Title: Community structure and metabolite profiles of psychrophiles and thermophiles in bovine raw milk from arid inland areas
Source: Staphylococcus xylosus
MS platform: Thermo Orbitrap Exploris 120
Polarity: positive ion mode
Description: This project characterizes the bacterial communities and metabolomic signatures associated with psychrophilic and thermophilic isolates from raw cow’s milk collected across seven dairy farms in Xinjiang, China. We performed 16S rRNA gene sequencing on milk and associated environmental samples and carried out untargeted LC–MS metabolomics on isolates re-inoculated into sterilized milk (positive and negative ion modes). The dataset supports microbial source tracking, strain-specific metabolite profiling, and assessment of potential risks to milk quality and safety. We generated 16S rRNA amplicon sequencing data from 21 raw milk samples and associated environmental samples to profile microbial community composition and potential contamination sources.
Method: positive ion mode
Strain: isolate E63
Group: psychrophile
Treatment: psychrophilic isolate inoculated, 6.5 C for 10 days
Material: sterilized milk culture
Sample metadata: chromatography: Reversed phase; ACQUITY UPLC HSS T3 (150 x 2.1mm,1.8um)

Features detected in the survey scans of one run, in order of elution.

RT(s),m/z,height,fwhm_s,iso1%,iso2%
47,532.136,1.3e5,2,48,-
47,729.156,1.2e5,3,-,-
47,540.642,1.2e5,1,-,-
47,525.168,1.2e5,1,40,-
47,258.110,1.2e5,3,-,-
47,330.140,1.1e5,3,-,-
47,307.101,1.1e5,2,-,-
47,170.081,1.0e5,4,-,-
47,459.118,9.4e4,1,-,-
47,201.023,9.2e4,3,-,-
47,198.028,8.6e4,2,-,-
47,462.615,8.3e4,2,-,-
47,440.046,8.3e4,3,-,-
47,342.140,8.3e4,5,-,-
47,300.565,8.2e4,3,-,-
47,224.988,8.0e4,3,-,-
47,546.204,7.8e4,3,-,-
47,238.987,7.5e4,3,-,-
47,376.038,7.4e4,2,-,-
47,452.612,6.7e4,2,-,-
47,279.055,6.7e4,3,-,-
47,297.012,6.6e4,2,-,-
47,148.536,6.3e4,2,-,-
47,366.140,6.3e4,3,-,-
47,351.070,5.9e4,2,-,-
47,176.103,5.6e4,3,-,-
47,623.670,5.3e4,1,-,-
48,209.031,4.1e5,2,-,-
48,174.969,3.8e5,3,-,-
48,130.526,3.6e5,4,-,-
48,486.067,3.5e5,3,44,-
48,191.039,3.5e5,3,-,-
48,129.507,2.6e5,3,-,-
48,234.991,2.6e5,3,-,-
48,290.085,2.6e5,3,-,-
48,159.025,2.3e5,3,-,-
48,151.020,2.3e5,3,-,-
48,192.056,2.2e5,3,-,-
48,466.154,2.2e5,2,35,-
48,383.117,2.2e5,2,-,-
